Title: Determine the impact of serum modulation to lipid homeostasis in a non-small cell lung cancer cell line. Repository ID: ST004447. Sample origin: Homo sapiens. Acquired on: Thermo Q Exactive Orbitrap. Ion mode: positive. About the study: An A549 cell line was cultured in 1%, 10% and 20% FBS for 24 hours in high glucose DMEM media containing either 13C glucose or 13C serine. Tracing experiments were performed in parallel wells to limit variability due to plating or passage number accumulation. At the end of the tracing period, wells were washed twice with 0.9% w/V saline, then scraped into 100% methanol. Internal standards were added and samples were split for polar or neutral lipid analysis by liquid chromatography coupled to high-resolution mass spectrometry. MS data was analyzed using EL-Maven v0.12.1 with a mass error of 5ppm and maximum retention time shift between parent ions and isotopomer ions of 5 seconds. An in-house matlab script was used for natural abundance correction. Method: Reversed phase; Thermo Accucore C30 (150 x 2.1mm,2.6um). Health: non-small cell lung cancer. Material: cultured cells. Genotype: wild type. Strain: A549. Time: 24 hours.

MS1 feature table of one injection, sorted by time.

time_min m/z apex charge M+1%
24.27 891.843 1.2e5 - -
24.31 716.618 3.3e5 1 58
24.34 360.323 1.8e5 - -
24.34 1317.859 1.5e5 - -
24.34 371.162 1.1e5 - -
24.35 1313.861 2.9e5 2 159
24.35 235.118 1.2e5 - -
24.37 1317.360 2.1e5 - -
24.37 987.816 1.1e5 - -
24.38 988.820 1.5e5 - -
24.38 940.831 1.4e5 - -
24.39 394.196 1.2e5 - -
24.41 914.817 1.8e5 - -
24.42 1009.879 7.8e5 1 62
24.42 921.839 2.4e5 1 63
24.42 986.813 1.5e5 - -
24.43 917.826 7.6e5 1 56
24.43 1007.872 7.2e5 - -
24.43 926.756 3.7e5 1 66
24.43 1012.888 2.6e5 - -
24.43 923.746 1.4e5 1 68
24.43 957.788 1.4e5 - -
24.44 907.772 6.0e5 1 65
24.44 988.880 3.5e5 - -
24.44 925.853 2.2e5 1 52
24.44 995.904 1.7e5 - -
24.44 704.210 1.5e5 - -
24.44 360.362 1.1e5 - -
24.44 537.535 1.1e5 - -
24.45 964.871 7.3e5 - -
24.45 960.797 4.4e5 1 77
24.45 931.773 2.0e5 - -
24.45 344.224 1.2e5 - -
24.45 964.808 1.2e5 - -
24.45 966.816 1.2e5 - -
24.45 933.779 1.2e5 - -
24.45 916.823 1.1e5 - -
24.45 895.826 1.1e5 - -
24.46 915.859 1.1e6 1 50
24.46 556.172 2.1e5 - -
24.46 976.771 1.4e5 1 74
24.46 923.882 1.2e5 - -
24.46 897.831 1.1e5 1 70
24.46 836.237 1.1e5 - -
24.47 965.874 8.7e5 1 59
24.47 919.871 2.9e5 1 54
24.47 603.534 2.9e5 1 53
24.47 903.750 2.1e5 - -
24.47 764.571 1.7e5 - -
24.47 916.799 1.5e5 - -
24.47 329.210 1.4e5 - -
24.47 443.340 1.3e5 - -
24.47 950.754 1.0e5 - -
24.48 969.888 2.9e5 1 55
24.48 914.793 1.8e5 - -
24.48 899.838 1.4e5 - -
24.48 556.297 1.1e5 - -
24.48 350.326 1.1e5 - -
24.48 532.438 1.1e5 - -
24.49 606.544 8.4e5 1 45
24.49 914.855 7.9e5 - -
24.49 1004.862 3.5e5 - -
24.49 918.868 3.1e5 - -
24.49 909.775 2.5e5 - -
24.49 372.100 2.4e5 - -
24.49 898.811 2.3e5 1 58
24.49 970.859 2.2e5 - -
24.49 904.754 2.0e5 - -
24.49 552.274 1.4e5 - -
24.49 791.591 1.2e5 - -
24.49 897.870 1.1e6 1 44
24.49 881.758 1.0e6 1 61
24.49 934.846 1.0e6 - -
24.49 890.786 8.9e5 1 59
24.49 900.799 8.9e5 1 61
24.49 896.867 8.3e5 - -
24.49 817.425 7.6e5 - -
24.49 894.798 6.5e5 1 48
24.49 900.739 5.8e5 1 65
24.49 1008.875 5.4e5 - -
24.49 943.873 4.7e5 1 56
24.49 901.883 3.7e5 - -
24.49 436.217 3.2e5 - -
24.49 906.760 2.7e5 - -
24.49 897.728 2.5e5 1 59
24.49 623.310 2.5e5 - -
24.49 971.863 2.4e5 - -
24.49 630.191 2.2e5 - -
24.49 1354.867 1.9e5 - -
24.49 848.629 1.7e5 - -
24.49 903.889 1.7e5 - -
24.49 949.891 1.6e5 - -
24.49 468.389 1.3e5 - -
24.49 588.352 1.2e5 - -
24.49 851.250 1.2e5 - -
24.49 938.797 1.1e5 - -
24.49 972.897 1.0e5 - -
24.50 1011.886 4.7e5 - -
24.50 585.545 1.8e5 - -
24.50 470.259 1.1e5 - -
24.51 969.855 3.1e5 - -
24.51 947.886 2.1e5 - -
24.51 1013.892 1.9e5 1 59
24.51 968.847 1.6e5 - -
24.52 888.779 6.9e5 - -
24.52 586.548 3.4e5 1 52
24.52 586.307 3.2e5 - -
24.52 902.746 2.9e5 - -
24.52 730.582 2.9e5 1 60
24.52 1350.370 2.2e5 2 142
24.52 902.885 2.0e5 - -
24.52 1355.368 1.9e5 - -
24.52 596.221 1.2e5 - -
24.52 940.831 1.2e5 - -
24.52 522.204 1.0e5 - -
24.53 588.555 3.9e5 1 39
24.53 945.848 3.5e5 - -
24.53 900.881 3.2e5 - -
24.53 584.541 2.7e5 - -
24.53 590.561 2.3e5 - -
24.53 572.326 2.0e5 - -
24.53 878.737 1.9e5 - -
24.53 373.098 1.8e5 - -
24.53 947.854 1.6e5 - -
24.53 1036.898 1.5e5 - -
24.53 388.393 1.5e5 - -
24.53 269.189 1.4e5 - -
24.53 924.267 1.4e5 - -
24.53 450.232 1.1e5 - -
24.54 864.771 7.9e5 1 62
24.54 908.805 5.8e5 - -
24.54 577.517 4.6e5 1 34
24.54 872.797 4.3e5 1 59
24.54 874.723 3.2e5 1 68
24.54 911.815 2.9e5 1 78
24.54 703.213 2.2e5 - -
24.54 338.180 2.0e5 - -
24.54 777.232 1.6e5 - -
24.54 972.868 1.3e5 - -
24.54 588.316 1.3e5 - -
24.54 542.389 1.1e5 - -
24.54 541.290 1.1e5 - -
24.55 928.826 9.3e5 - -
24.55 868.784 6.6e5 1 55
24.55 862.765 6.1e5 - -
24.55 855.742 5.3e5 1 53
24.55 850.250 1.9e5 - -
24.55 518.496 1.1e5 - -
24.56 875.868 9.4e5 1 52
24.56 943.840 5.3e5 1 57
24.56 790.588 2.9e5 - -
24.56 967.841 2.2e5 - -
24.56 946.852 2.0e5 - -
24.56 881.886 1.9e5 - -
24.56 949.860 1.6e5 - -
24.56 1015.899 1.1e5 - -
24.57 987.877 5.7e5 - -
24.57 716.617 4.7e5 1 40
24.57 909.808 3.5e5 - -
24.57 558.526 1.5e5 - -
24.57 876.731 1.4e5 1 88
24.57 538.145 1.3e5 - -
24.57 604.348 1.2e5 - -
24.58 978.847 7.1e5 - -
24.58 993.897 2.8e5 1 59
24.58 554.513 2.8e5 - -
24.58 560.533 1.6e5 - -
24.58 1061.910 1.3e5 - -
24.59 1035.895 2.6e5 - -
24.59 1037.901 1.7e5 - -
24.59 941.829 1.5e5 - -
24.60 989.883 4.7e5 1 65
24.60 564.547 1.4e5 - -
24.60 997.881 1.1e5 - -
24.60 847.785 1.1e5 - -
24.61 562.540 1.8e5 - -
24.61 848.790 1.5e5 - -
24.61 555.516 1.1e5 - -
24.62 985.870 9.5e5 1 57
24.62 849.854 6.5e5 1 52
24.62 853.865 2.9e5 - -
24.62 992.894 2.7e5 - -
24.62 551.503 2.6e5 - -
24.62 885.800 2.4e5 1 61
24.62 838.756 2.1e5 1 63
24.62 855.871 2.1e5 - -
24.62 986.813 1.6e5 1 79
24.62 836.749 1.6e5 1 67
24.63 882.790 3.6e5 1 69
24.63 832.736 2.9e5 1 45
24.63 842.770 2.4e5 1 48
24.63 846.781 1.9e5 - -
24.63 367.269 1.4e5 - -
24.63 916.800 1.0e5 - -
24.64 964.872 4.4e5 - -
24.64 829.725 3.7e5 1 58
24.64 969.890 2.8e5 1 62
24.64 961.803 1.1e5 - -
24.65 967.882 4.7e5 - -
24.67 1387.879 2.5e5 2 170
24.67 892.821 1.3e5 - -
24.68 709.531 1.1e5 - -
24.69 693.557 5.3e5 1 43
24.73 249.133 1.6e5 - -
24.75 945.889 1.3e5 - -
24.77 937.802 1.2e5 - -
24.78 940.872 3.3e5 - -
24.79 919.844 6.9e5 - -
24.79 918.840 1.2e5 - -
24.80 938.804 1.4e5 - -
24.81 921.850 4.0e5 1 45
24.82 920.847 4.2e5 - -
24.83 916.834 2.3e5 - -
24.84 952.834 2.8e5 - -
24.84 1004.863 1.4e5 1 63
24.85 910.821 2.2e5 1 60
24.86 913.831 1.4e5 - -
24.87 890.818 6.7e5 1 61
24.88 899.847 4.4e5 1 55
24.88 903.860 3.1e5 1 50
24.88 898.782 2.5e5 1 56
24.89 619.615 5.9e5 1 44
24.89 376.395 4.5e5 1 30
24.90 1322.157 1.0e5 - -
24.91 884.805 2.6e5 1 57
24.92 1316.197 4.3e5 1 101
24.92 988.889 2.4e5 - -
24.92 887.815 2.0e5 1 60
24.92 722.643 1.3e5 - -
24.92 723.646 1.2e5 - -
24.92 724.650 1.2e5 1 73
24.92 650.586 1.1e5 - -
24.93 983.870 8.0e5 - -
24.93 697.591 2.1e5 1 67
24.93 979.851 1.2e5 - -
24.93 721.639 1.1e5 - -
24.94 742.648 6.5e5 1 52
24.94 981.858 5.8e5 1 74
24.94 871.824 4.8e5 1 80
24.94 969.897 2.3e5 1 66
24.94 968.893 2.1e5 - -
24.94 872.766 1.7e5 1 54
24.95 873.831 6.7e5 1 58
24.95 877.844 4.9e5 1 56
24.95 864.801 4.6e5 1 72
24.95 980.861 2.4e5 - -
24.95 881.858 1.8e5 1 47
24.96 954.847 5.4e5 - -
24.96 955.848 5.2e5 1 80
24.96 963.876 4.9e5 1 61
24.96 989.890 2.9e5 1 80
24.96 834.790 1.8e5 - -
24.96 962.812 1.8e5 1 58
24.96 978.846 1.8e5 - -
24.97 967.890 3.4e5 - -
24.99 938.865 3.3e5 - -
25.00 838.785 4.6e5 1 58
25.00 941.875 4.0e5 1 56
25.00 841.795 2.6e5 1 57
25.01 940.872 3.3e5 - -
25.01 847.815 1.8e5 1 52
25.01 845.808 1.3e5 1 58
25.01 853.835 1.1e5 - -
25.02 851.828 1.4e5 - -
25.02 837.800 1.3e5 - -
25.02 811.785 1.2e5 - -
25.10 808.776 1.3e5 - -
25.10 579.514 1.0e5 - -
25.11 985.880 6.8e5 1 63
25.16 397.237 1.1e5 - -
25.17 1011.895 4.7e5 1 62
25.17 1009.888 4.1e5 1 86
25.17 1006.879 1.9e5 - -
25.17 1017.916 1.5e5 - -
25.18 940.819 2.1e5 1 51
25.19 945.858 2.9e5 1 65
25.19 939.817 1.6e5 - -
25.21 935.802 1.2e5 - -
25.21 1018.919 1.1e5 1 95
25.22 622.306 7.3e5 - -
25.22 938.874 3.5e5 - -
25.22 938.813 2.7e5 - -
25.22 669.558 1.9e5 1 62
25.22 948.868 1.3e5 1 71
25.24 1035.903 1.9e5 1 84
25.24 639.590 1.3e5 - -
25.24 937.806 1.1e5 - -
25.25 928.831 3.0e5 1 81
25.25 924.837 2.1e5 - -
25.25 992.902 1.4e5 - -
25.26 928.771 3.3e5 1 65
25.26 993.906 2.0e5 1 54
25.27 920.823 3.6e5 1 53
25.27 918.817 3.2e5 1 56
25.27 638.586 2.2e5 - -
25.27 1037.911 2.1e5 1 61
25.27 936.802 1.5e5 - -
25.27 932.784 1.2e5 1 79
25.27 929.914 1.2e5 - -
25.27 607.547 1.2e5 - -
25.27 946.901 1.1e5 - -
25.28 921.888 9.7e5 1 50
25.28 909.789 4.5e5 1 64
25.28 925.902 3.2e5 1 50
25.28 776.231 2.2e5 - -
25.28 926.842 1.1e5 - -
25.29 629.194 3.0e5 - -
25.29 630.331 1.7e5 - -
25.29 343.105 1.7e5 - -
25.29 606.543 1.6e5 - -
25.29 686.182 1.0e5 - -
25.30 608.560 3.4e5 - -
25.30 384.295 2.5e5 - -
25.30 718.649 2.0e5 1 55
25.30 733.549 1.6e5 - -
25.30 730.531 1.5e5 - -
25.30 538.145 1.4e5 - -
25.30 355.368 1.1e5 - -
25.31 464.212 5.1e5 1 25
25.31 943.891 2.6e5 1 61
25.31 1378.325 1.1e5 - -
25.31 450.233 1.1e5 - -
25.32 892.802 6.2e5 - -
25.32 728.634 2.2e5 1 56
25.32 902.835 1.8e5 - -
25.32 901.832 1.8e5 - -
25.32 612.163 1.6e5 - -
25.32 924.269 1.1e5 1 84
25.32 906.769 1.1e5 - -
25.33 610.567 1.6e5 - -
25.33 888.443 1.3e5 - -
25.33 605.550 1.2e5 - -
25.33 497.259 1.2e5 - -
25.34 901.893 1.0e6 1 47
25.34 1363.201 9.0e5 1 108
25.34 894.808 6.4e5 1 57
25.34 890.796 4.2e5 1 81
25.34 905.905 3.4e5 1 44
25.34 883.774 3.3e5 - -
25.34 902.755 2.9e5 1 60
25.34 580.528 2.2e5 1 54
25.34 609.563 1.6e5 - -
25.34 908.776 1.3e5 - -
25.35 886.783 1.1e6 1 62
25.35 711.547 4.1e5 1 49
25.35 898.822 3.9e5 1 50
25.35 945.897 1.7e5 - -
25.35 673.590 1.6e5 - -
25.36 630.331 1.6e5 - -
25.36 1368.157 1.2e5 1 127
25.36 1314.313 1.1e5 - -
25.36 936.836 1.1e5 - -
25.37 884.778 2.0e5 - -
25.37 851.251 1.2e5 1 67
25.38 1250.301 1.2e5 - -
25.39 1389.216 4.2e5 1 110
25.39 868.794 2.1e5 1 62
25.39 857.757 2.0e5 1 63
25.39 582.544 1.7e5 1 61
25.39 348.201 1.4e5 - -
25.39 864.781 1.4e5 1 67
25.39 883.903 1.3e5 - -
25.39 579.534 1.2e5 - -
25.40 877.885 4.8e5 1 49
25.40 881.898 1.8e5 - -
25.40 862.774 1.1e5 - -
25.41 873.872 8.3e5 1 59
25.41 872.808 1.9e5 1 41
25.41 866.787 1.8e5 1 59
25.41 965.893 1.7e5 - -
25.41 876.821 1.1e5 - -
25.42 737.562 3.1e5 1 62
25.42 910.822 1.7e5 1 68
25.43 860.767 2.1e5 1 81
25.43 913.833 2.0e5 1 42
25.43 744.665 1.8e5 1 62
25.55 947.874 1.6e5 1 58
25.56 763.578 1.4e5 1 66
25.57 747.605 7.5e5 1 56
25.57 1033.897 1.3e5 - -
25.58 417.729 2.1e5 - -
25.59 949.881 1.3e5 1 52
25.60 1035.904 4.0e5 1 83
25.60 692.634 4.0e5 1 53
25.60 1032.894 1.6e5 - -
25.60 869.826 1.1e5 - -
25.61 1034.901 1.1e5 - -
25.61 866.816 1.1e5 - -
25.62 697.590 1.1e5 1 56
25.62 541.291 1.0e5 - -
25.64 1009.890 2.2e5 1 80
25.67 921.858 5.1e5 1 61
25.67 925.872 1.7e5 1 53
25.67 918.850 1.6e5 1 67
25.68 678.618 2.7e5 - -
25.69 1015.916 2.0e5 1 61
25.71 1011.901 2.5e5 - -
25.71 679.621 1.4e5 - -
25.72 862.822 3.6e5 1 59
25.72 1013.910 2.7e5 1 61
